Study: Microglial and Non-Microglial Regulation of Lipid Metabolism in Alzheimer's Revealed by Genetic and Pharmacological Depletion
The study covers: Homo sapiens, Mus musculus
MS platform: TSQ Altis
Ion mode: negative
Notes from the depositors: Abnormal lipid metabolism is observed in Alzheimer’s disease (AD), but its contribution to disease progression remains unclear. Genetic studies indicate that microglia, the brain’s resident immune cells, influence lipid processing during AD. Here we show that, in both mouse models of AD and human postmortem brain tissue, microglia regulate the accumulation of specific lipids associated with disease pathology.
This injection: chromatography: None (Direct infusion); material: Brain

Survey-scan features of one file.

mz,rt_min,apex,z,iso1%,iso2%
973.2,0.03,4.1e4,-,-,-
675.3,0.04,3.9e4,-,-,-
653.7,0.04,3.6e4,-,-,-
784.4,0.05,1.3e5,-,-,-
747.4,0.05,1.2e5,-,-,-
937.5,0.05,3.8e4,-,-,-
657.5,0.07,9.1e4,-,-,-
891.2,0.07,4.5e4,-,-,-
661.2,0.07,3.7e4,-,-,-
869.4,0.07,3.6e4,-,-,-
658.5,0.08,1.0e5,-,-,-
944.4,0.08,8.7e4,-,-,-
719.1,0.08,8.6e4,-,-,-
871.7,0.08,7.1e4,-,-,-
719.8,0.08,6.4e4,-,-,-
718.2,0.08,4.5e4,-,-,-
772.7,0.09,1.2e5,-,-,-
753.4,0.09,1.1e5,-,-,-
759.3,0.09,1.0e5,-,-,-
706.3,0.09,9.0e4,-,-,-
973.0,0.09,8.0e4,-,-,-
815.0,0.09,7.9e4,-,-,-
884.6,0.09,7.7e4,-,-,-
950.1,0.09,7.5e4,-,-,-
859.7,0.09,6.7e4,-,-,-
983.2,0.09,5.8e4,-,-,-
903.5,0.09,5.1e4,-,-,-
819.6,0.11,1.3e5,-,-,-
601.4,0.11,1.3e5,-,-,-
669.5,0.11,1.2e5,-,-,-
644.9,0.11,9.7e4,-,-,-
698.5,0.11,9.5e4,-,-,-
779.5,0.11,9.0e4,-,-,-
802.1,0.11,7.9e4,-,-,-
647.5,0.11,7.9e4,-,-,-
972.1,0.11,7.8e4,-,-,-
771.0,0.11,7.8e4,-,-,-
959.9,0.11,7.6e4,-,-,-
851.8,0.11,7.5e4,-,-,-
621.8,0.11,6.6e4,-,-,-
697.6,0.11,6.4e4,-,-,-
638.0,0.11,6.2e4,-,-,-
629.2,0.11,6.1e4,-,-,-
992.5,0.11,6.1e4,-,-,-
913.5,0.11,4.4e4,-,-,-
693.6,0.12,1.4e5,-,-,-
760.7,0.12,1.3e5,1,59,-
852.9,0.12,1.2e5,-,-,-
689.5,0.12,1.1e5,-,-,-
992.0,0.12,9.8e4,-,-,-
618.6,0.12,9.1e4,1,54,-
735.3,0.12,8.7e4,-,-,-
805.5,0.12,8.1e4,-,-,-
610.4,0.12,8.1e4,-,-,-
628.9,0.12,7.3e4,-,-,-
881.0,0.12,7.1e4,-,-,-
978.2,0.12,6.9e4,-,-,-
729.9,0.12,6.3e4,-,-,-
995.5,0.12,5.9e4,-,-,-
611.4,0.12,5.8e4,-,-,-
989.2,0.12,5.8e4,-,-,-
954.0,0.12,5.5e4,-,-,-
929.1,0.12,5.4e4,1,92,-
985.8,0.12,5.4e4,-,-,-
961.8,0.12,4.8e4,-,-,-
792.6,0.13,1.5e5,1,73,-
742.8,0.13,1.3e5,-,-,-
861.5,0.13,1.2e5,-,-,-
732.1,0.13,1.1e5,-,-,-
881.5,0.13,1.1e5,-,-,-
724.6,0.13,1.0e5,-,-,-
604.7,0.13,8.7e4,-,-,-
994.1,0.13,8.4e4,-,-,-
997.5,0.13,8.2e4,-,-,-
908.7,0.13,7.7e4,-,-,-
971.5,0.13,7.5e4,-,-,-
950.5,0.13,6.3e4,-,-,-
919.0,0.13,5.8e4,-,-,-
949.5,0.13,5.5e4,-,-,-
955.7,0.13,5.2e4,-,-,-
625.6,0.13,4.2e4,-,-,-
635.3,0.15,1.2e5,-,-,-
693.3,0.15,1.1e5,-,-,-
866.6,0.15,1.1e5,1,83,-
602.8,0.15,1.0e5,-,-,-
739.4,0.15,1.0e5,-,-,-
625.0,0.15,9.6e4,-,-,-
637.3,0.15,9.1e4,-,-,-
943.3,0.15,8.8e4,-,-,-
799.9,0.15,8.0e4,-,-,-
942.7,0.15,7.9e4,-,-,-
907.7,0.15,7.6e4,-,-,-
634.4,0.15,7.5e4,-,-,-
615.5,0.15,6.4e4,-,-,-
910.2,0.15,6.3e4,-,-,-
638.5,0.15,6.2e4,-,-,-
850.6,0.16,1.2e5,-,-,-
811.5,0.16,1.2e5,-,-,-
718.8,0.16,1.2e5,-,-,-
681.8,0.16,1.1e5,-,-,-
